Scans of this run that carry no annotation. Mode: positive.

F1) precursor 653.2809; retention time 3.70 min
mz = 329.098 352.999 409.060 541.158 597.219 653.280
rel_int = 2 2 2 13 28 100

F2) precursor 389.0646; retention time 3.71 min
mz = 116.969 134.979 195.036 371.054 389.065
rel_int = 31 5 100 19 6

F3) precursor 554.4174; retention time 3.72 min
mz = 59.064 73.055 135.060 223.080 281.052 355.057 355.076 371.100 430.991 494.354 554.416
rel_int = 23 3 4 7 4 5 19 44 2 12 100

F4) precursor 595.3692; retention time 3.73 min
mz = 116.969 195.036 401.191 401.213 595.371
rel_int = 9 100 16 4 20

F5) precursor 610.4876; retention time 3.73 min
mz = 221.085 311.292 432.367 477.369 592.461 593.467 610.484
rel_int = 8 84 5 4 5 41 100

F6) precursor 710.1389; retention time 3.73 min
mz = 135.061 135.072 197.077 321.146 463.003 525.019 537.022 599.041 615.065 650.125 675.106 693.127 710.146
rel_int = 24 8 10 6 5 34 100 81 54 9 49 15 53

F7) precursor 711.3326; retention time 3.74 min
mz = 59.067 135.065 136.065 517.346 526.031 537.023 538.003 538.030 600.033 616.056 676.106 711.334
rel_int = 13 22 5 100 6 33 16 18 15 11 13 48

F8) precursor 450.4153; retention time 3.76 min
mz = 73.056 89.069 116.971 125.062 151.098 153.094 154.090 156.072 195.038 196.031 223.066 252.089 266.996 281.051 347.312 433.375 433.416
rel_int = 7 11 12 13 18 14 18 7 6 8 13 18 7 29 100 27 18

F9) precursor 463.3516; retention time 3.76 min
mz = 107.087 139.080 156.064 156.086 157.067 179.072 195.036 203.104 205.088 219.101 220.134 223.063 223.082 385.360 403.350 417.376 421.367 445.344 445.366 463.352
rel_int = 1 10 16 13 4 4 18 6 4 4 2 4 8 6 34 12 14 9 27 100

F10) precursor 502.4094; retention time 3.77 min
mz = 155.109 178.044 229.142 239.235 308.320 313.275 361.278 442.326 457.310 460.387 467.371 502.404
rel_int = 10 5 32 3 3 54 11 8 6 4 65 100

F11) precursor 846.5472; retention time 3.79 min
mz = 184.073 605.408 661.608 686.439 700.457 702.441 711.447 740.538 774.530 788.558 810.498 828.499 828.551 846.546
rel_int = 15 1 1 10 3 1 1 1 1 1 1 1 3 100

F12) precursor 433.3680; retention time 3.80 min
mz = 116.967 117.972 149.026 155.068 173.138 195.035 239.000 415.048 433.369
rel_int = 18 13 15 29 16 100 14 24 66

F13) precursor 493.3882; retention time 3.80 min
mz = 57.074 121.102 125.059 153.053 175.160 265.236 307.305 363.327 387.356 405.373 410.191 415.358 433.026 433.362 433.385 477.055 493.392
rel_int = 5 7 4 3 6 3 11 56 14 46 7 7 10 33 7 18 100

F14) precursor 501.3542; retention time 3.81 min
mz = 307.309 483.327 501.356
rel_int = 6 18 100

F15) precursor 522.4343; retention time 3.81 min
mz = 311.294 341.019 431.101 445.116 450.334 504.387 505.417 522.434
rel_int = 100 7 4 4 4 8 7 34

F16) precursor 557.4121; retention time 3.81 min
mz = 59.063 120.083 121.084 135.080 237.081 321.323 363.348 363.388 372.118 478.987 497.380 516.337 522.386
rel_int = 73 49 16 26 12 13 29 29 29 49 100 17 68

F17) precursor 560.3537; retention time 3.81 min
mz = 234.037 474.315 474.348 500.321 560.355
rel_int = 5 60 12 18 100

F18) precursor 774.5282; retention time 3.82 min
mz = 184.072 241.203 356.071 357.075 467.377 483.355 493.412 533.420 589.477 594.367 597.491 615.498 633.504 633.537 738.496 739.189 740.516 756.516 774.524
rel_int = 4 1 2 3 1 1 2 3 1 1 5 18 4 2 4 1 1 16 100

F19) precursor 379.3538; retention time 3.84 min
mz = 55.059 57.073 71.100 99.050 101.061 109.103 111.082 121.024 149.023 149.038 149.132 249.081 361.304 361.318 361.357 379.356
rel_int = 1 1 3 5 1 2 8 7 15 2 4 5 5 2 11 100

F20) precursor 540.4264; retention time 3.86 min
mz = 123.114 165.085 189.088 191.105 211.098 235.096 241.142 253.106 253.112 253.130 271.119 274.073 283.259 339.286 340.321 389.331 421.363 480.210 505.384 523.405 540.426
rel_int = 1 2 3 8 1 1 1 6 2 3 3 1 2 5 13 5 8 5 3 15 100

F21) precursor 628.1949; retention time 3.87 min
mz = 207.032 223.064 266.999 281.052 297.083 341.019 355.071 371.102 429.089 445.121 593.158 611.168 628.195
rel_int = 8 32 25 25 11 23 100 95 20 32 8 5 37

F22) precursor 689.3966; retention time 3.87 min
mz = 116.968 195.036 207.036 223.061 223.072 267.000 281.053 285.007 297.082 299.057 341.019 355.072 689.397
rel_int = 7 100 12 15 9 32 34 8 4 4 18 35 47

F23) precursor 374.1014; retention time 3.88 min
mz = 73.049 74.049 134.012 217.121 253.982 268.004 268.025 268.990 269.002 269.995 270.007 283.059 358.062 358.079 374.102
rel_int = 18 18 11 5 10 5 15 18 5 89 15 15 39 100 42

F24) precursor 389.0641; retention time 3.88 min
mz = 116.969 134.979 195.036 371.054 389.066
rel_int = 34 5 100 19 5

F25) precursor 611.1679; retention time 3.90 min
mz = 223.064 241.072 266.998 281.050 341.021 355.071 371.101 429.086 445.120 460.954 593.136 593.162
rel_int = 12 4 24 20 13 100 64 8 13 6 5 15

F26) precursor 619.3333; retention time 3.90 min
mz = 116.968 195.036 425.305 509.081 559.308 619.330
rel_int = 17 100 6 6 7 81

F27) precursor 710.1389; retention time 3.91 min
mz = 135.062 197.077 463.001 525.014 537.019 599.035 615.070 650.127 675.057 675.111 675.225 693.116 710.146
rel_int = 25 15 17 11 100 57 35 14 4 16 4 11 37

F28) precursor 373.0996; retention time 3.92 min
mz = 73.049 74.052 250.968 252.967 266.997 268.003 268.997 271.946 279.997 283.042 355.069 357.069 373.100
rel_int = 17 7 8 5 25 13 59 18 6 9 6 100 50

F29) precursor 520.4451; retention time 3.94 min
mz = 58.887 59.064 59.085 116.968 137.076 165.091 184.073 195.034 195.062 196.040 252.083 253.088 281.052 403.356 445.360 448.343 448.387 462.399 502.335 502.398 520.446
rel_int = 2 20 2 6 1 7 1 17 3 6 4 3 2 6 9 28 5 18 10 10 100

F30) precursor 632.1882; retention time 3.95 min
mz = 223.066 225.058 267.004 268.998 283.049 345.019 355.066 356.073 357.067 358.068 359.062 371.097 372.102 373.100 374.098 375.101 431.083 432.091 447.124 449.122 615.172 632.188
rel_int = 20 22 17 23 23 15 16 22 84 31 34 25 24 99 41 86 30 16 15 19 25 100

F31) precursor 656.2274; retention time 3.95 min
mz = 177.128 195.027 217.018 355.067 371.101 445.136 461.320 462.333 462.388 621.167 656.228
rel_int = 4 15 6 2 19 6 4 33 4 7 100

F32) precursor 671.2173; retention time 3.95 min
mz = 59.064 60.085 460.954 610.978 671.216
rel_int = 57 6 34 20 100

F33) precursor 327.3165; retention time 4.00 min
mz = 58.076 67.061 135.116 215.024 225.167 251.046 268.130 310.191 327.318
rel_int = 7 23 21 81 41 29 30 49 100

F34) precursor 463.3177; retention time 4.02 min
mz = 140.044 151.080 156.067 157.068 403.361 404.354 418.374 421.359 428.361 428.370 445.384 446.367 463.317
rel_int = 4 7 14 15 3 3 10 5 5 9 60 8 100

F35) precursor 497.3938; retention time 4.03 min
mz = 59.065 125.057 156.067 381.331 462.375
rel_int = 100 20 47 35 48

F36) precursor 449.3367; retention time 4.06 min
mz = 59.064 116.971 196.038 255.001 273.019 346.929
rel_int = 100 13 9 13 7 17

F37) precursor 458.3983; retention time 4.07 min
mz = 69.078 105.078 121.100 123.120 127.130 133.104 147.117 159.119 161.130 173.134 176.068 187.143 189.163 215.176 217.192 245.191 315.225 405.355 423.357 440.355 441.349 458.404
rel_int = 15 15 18 23 10 15 29 13 11 31 8 26 12 9 22 9 16 18 31 71 100 85

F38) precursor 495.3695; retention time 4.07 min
mz = 87.043 125.063 137.137 153.055 155.068 163.145 183.066 217.067 301.073 351.326 381.332 403.358 406.373 407.339 413.262 419.291 453.354 477.354 495.377
rel_int = 2 2 9 9 2 2 3 14 6 11 18 4 4 15 27 8 4 8 100

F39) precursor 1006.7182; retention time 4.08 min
mz = 275.204 277.212 293.211 294.214 521.354 545.405 547.361 559.362 561.373 627.451 643.457 660.462 799.575 837.575 919.651 935.668 937.655 937.695 971.679 988.518 988.655 1006.716
rel_int = 2 2 5 2 4 2 3 2 2 3 14 3 3 4 2 2 3 2 4 2 3 100

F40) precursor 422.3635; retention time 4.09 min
mz = 88.077 195.035 280.259 321.205 362.315 380.342 387.275 394.367 422.365
rel_int = 10 8 3 13 15 4 6 49 100

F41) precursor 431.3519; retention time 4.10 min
mz = 116.968 134.981 167.071 174.150 195.035 237.083 237.103 431.354
rel_int = 28 5 6 4 68 100 8 60

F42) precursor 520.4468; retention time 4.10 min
mz = 59.063 59.081 195.033 348.300 348.369 442.383 445.374 447.338 448.356 460.339 466.336 502.358 502.366 520.443
rel_int = 43 10 5 11 4 18 12 24 12 8 16 23 21 100

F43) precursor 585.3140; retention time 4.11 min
mz = 116.966 134.975 195.035 372.074 391.365 525.301 525.330
rel_int = 11 4 100 5 10 6 11

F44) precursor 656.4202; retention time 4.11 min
mz = 116.968 165.091 166.084 195.037 227.129 351.253 444.386 445.370 462.392 561.109
rel_int = 10 6 6 100 4 5 47 12 55 8

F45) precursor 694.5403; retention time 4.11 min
mz = 579.533
rel_int = 100

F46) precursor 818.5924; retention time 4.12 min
mz = 184.073 293.212 615.504 629.481 633.508 633.585 635.462 659.513 677.473 759.461 782.561 800.512 800.579 815.945 815.983 818.585
rel_int = 14 1 1 1 9 1 2 1 1 2 1 1 15 1 1 100

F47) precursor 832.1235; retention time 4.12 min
mz = 580.953 584.988 659.002 721.015 737.041 797.081 832.117
rel_int = 9 6 100 41 12 22 29

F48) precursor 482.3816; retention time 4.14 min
mz = 57.074 125.064 153.050 153.060 154.056 163.082 184.083 309.226 321.248 420.351 422.358 447.350 464.399 465.383 482.375
rel_int = 4 2 13 19 14 7 8 10 14 4 20 41 4 21 100

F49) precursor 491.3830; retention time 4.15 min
mz = 59.064 154.130 385.342 433.350
rel_int = 100 69 18 39

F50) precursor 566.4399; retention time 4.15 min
mz = 116.968 117.970 135.118 195.036 196.039 203.191 259.248 269.956 311.997 329.005 330.007 369.351 371.054 372.056 461.361 479.368 525.318 531.415 548.367 548.381 566.433
rel_int = 7 7 7 64 22 5 11 4 19 9 16 100 44 96 5 5 6 9 6 6 77

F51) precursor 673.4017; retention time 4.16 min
mz = 116.969 195.036 673.401
rel_int = 14 100 47

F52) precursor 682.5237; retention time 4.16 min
mz = 157.105 199.110 217.014 291.157 307.304 337.275 339.285 385.258 447.384 491.371 505.085 529.395 547.386 559.420 613.468 629.482 647.482 682.524
rel_int = 2 4 6 10 7 13 7 10 5 6 9 12 18 12 6 21 24 100

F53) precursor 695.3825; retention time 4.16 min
mz = 501.358 505.362 677.501 695.376
rel_int = 100 5 4 39

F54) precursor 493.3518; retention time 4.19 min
mz = 151.041 257.196 335.179 373.307 387.335 411.212 415.314 433.260 433.342 475.324 475.372 476.375 493.356
rel_int = 6 17 5 15 10 11 16 38 22 17 11 28 100

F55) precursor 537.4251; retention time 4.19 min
mz = 59.063 195.036 264.307 402.999 449.347 537.421
rel_int = 38 2 5 3 13 100

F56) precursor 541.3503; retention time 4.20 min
mz = 275.051 465.044 541.347
rel_int = 16 18 100

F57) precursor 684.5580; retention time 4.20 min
mz = 89.060 133.085 143.079 195.037 293.210 339.295 340.291 341.016 387.246 428.259 429.094 491.373 493.388 493.411 602.422 624.417 631.496 649.490 666.444 667.528 667.568 684.561
rel_int = 2 4 2 4 4 2 2 3 3 3 4 2 5 2 2 4 10 4 3 24 10 100

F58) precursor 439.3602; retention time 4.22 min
mz = 69.075 95.089 109.099 109.121 135.114 137.132 149.137 221.118 357.275 421.310 421.336
rel_int = 32 52 31 41 57 23 36 29 92 80 100

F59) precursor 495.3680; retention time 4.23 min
mz = 121.104 129.050 153.053 171.067 183.067 195.038 217.072 321.308 333.308 379.359 381.337 389.337 417.344 423.387 435.348 449.367 453.212 477.351 477.362 477.423 495.368
rel_int = 3 1 2 7 3 9 6 9 17 7 20 18 10 8 8 19 13 16 5 3 100

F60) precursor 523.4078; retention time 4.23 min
mz = 59.061 184.073 199.031 199.043 341.033 342.028 400.992 430.097 435.323 446.122 463.276 523.409
rel_int = 11 5 14 14 18 25 27 28 28 28 43 100

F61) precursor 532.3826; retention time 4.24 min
mz = 69.074 71.086 167.145 289.289 307.295 325.310 353.313 532.379
rel_int = 3 5 9 12 6 13 7 100

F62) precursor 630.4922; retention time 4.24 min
mz = 184.072 195.031 223.063 267.001 269.003 285.244 343.022 355.067 356.066 357.068 371.108 371.126 372.101 373.100 529.311 561.447 570.266 579.463 612.367 613.172 628.500 630.484
rel_int = 38 15 39 20 31 28 39 20 37 67 63 20 52 68 19 24 15 20 21 15 16 100

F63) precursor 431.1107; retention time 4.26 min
mz = 116.969 195.036 237.082
rel_int = 27 71 100

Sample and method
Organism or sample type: Rattus norvegicus
Run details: method: QTOF positive mode; material: mammary gland fat pad
Title: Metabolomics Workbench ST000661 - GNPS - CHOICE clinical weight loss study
